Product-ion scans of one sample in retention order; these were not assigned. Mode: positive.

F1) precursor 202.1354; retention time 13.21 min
202.137 340
184.089 60
179.981 214
161.101 163
159.967 112
135.990 200
133.989 130
133.976 107
129.897 186
122.051 88
120.163 126
120.057 1000
120.031 149
82.946 172
80.948 79
78.011 112

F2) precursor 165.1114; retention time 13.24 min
165.112 1000
148.110 85
148.086 314
147.089 76
136.064 73
124.087 241
121.088 55
119.977 149
83.063 116
80.947 70

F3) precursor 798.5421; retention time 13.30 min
798.543 1000
796.909 62
796.523 128
795.556 84
795.494 59
795.441 44
794.482 74
778.650 106
760.999 51
757.520 86
756.496 193
755.500 392
745.472 54
658.531 64
657.527 96
651.580 51
635.541 54
631.050 44
616.593 54
532.647 56
465.148 47
465.005 66
440.282 54
420.808 47
414.276 52
391.211 74
345.198 54
328.928 42
321.124 49
307.302 79
295.149 64
264.268 112
249.107 49
203.178 49
164.008 150
145.993 42

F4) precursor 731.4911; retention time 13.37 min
728.529 34
728.451 51
727.969 103
727.464 45
688.447 312
687.441 1000
686.439 829
685.440 41
666.511 34
665.535 30
439.192 34
383.142 34
327.080 41
184.073 334

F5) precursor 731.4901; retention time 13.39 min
731.485 285
728.456 34
688.446 125
687.445 1000
686.440 611
663.458 58
184.073 212
87.043 31

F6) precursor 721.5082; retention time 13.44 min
721.510 65
686.443 100
685.434 1000
664.458 53
663.453 101
607.393 45
588.535 48

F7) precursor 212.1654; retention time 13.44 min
212.168 541
152.004 82
131.073 127
130.088 1000
129.839 56
114.126 71

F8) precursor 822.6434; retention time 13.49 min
822.645 1000
820.520 181
808.674 45
778.487 13
777.484 11
679.746 9
663.587 9
656.514 10
647.624 16
646.617 19
630.617 10
628.597 11
572.456 9
557.017 9
533.033 10
518.504 11
484.303 14
466.326 10
462.316 10
416.916 11
406.364 10
397.190 12
369.791 11
294.993 9
284.291 10
282.281 21
277.145 10
264.266 109
252.267 31
224.976 10
196.865 10
167.975 19
165.116 11
158.968 10
147.018 10
124.090 13

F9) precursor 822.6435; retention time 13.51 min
822.643 1000
821.063 23
820.515 124
819.690 11
819.578 17
816.895 15
809.687 18
808.666 41
806.874 12
785.480 11
778.480 12
773.197 12
766.591 17
765.580 24
755.535 15
660.587 22
646.596 29
627.251 13
512.313 25
484.316 19
435.192 11
411.844 11
411.321 12
345.013 16
265.272 12
264.270 114
203.999 12
185.990 11
184.074 15
167.981 41
156.142 12
150.959 11
146.982 15
125.987 11

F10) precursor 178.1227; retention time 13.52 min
178.124 1000
163.117 75
135.928 40
135.089 56
119.047 108

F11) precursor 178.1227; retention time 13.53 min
178.124 1000
135.924 142
135.091 80
119.049 145

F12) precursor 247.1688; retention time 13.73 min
247.168 157
230.898 50
206.140 35
204.996 39
203.129 41
189.109 62
163.962 33
160.108 50
149.083 48
148.084 151
137.985 41
135.868 35
126.098 52
125.092 161
124.087 1000
107.965 56
80.946 95

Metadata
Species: Mus musculus
Instrument: maXis
Health: autism spectrum disorder model
Data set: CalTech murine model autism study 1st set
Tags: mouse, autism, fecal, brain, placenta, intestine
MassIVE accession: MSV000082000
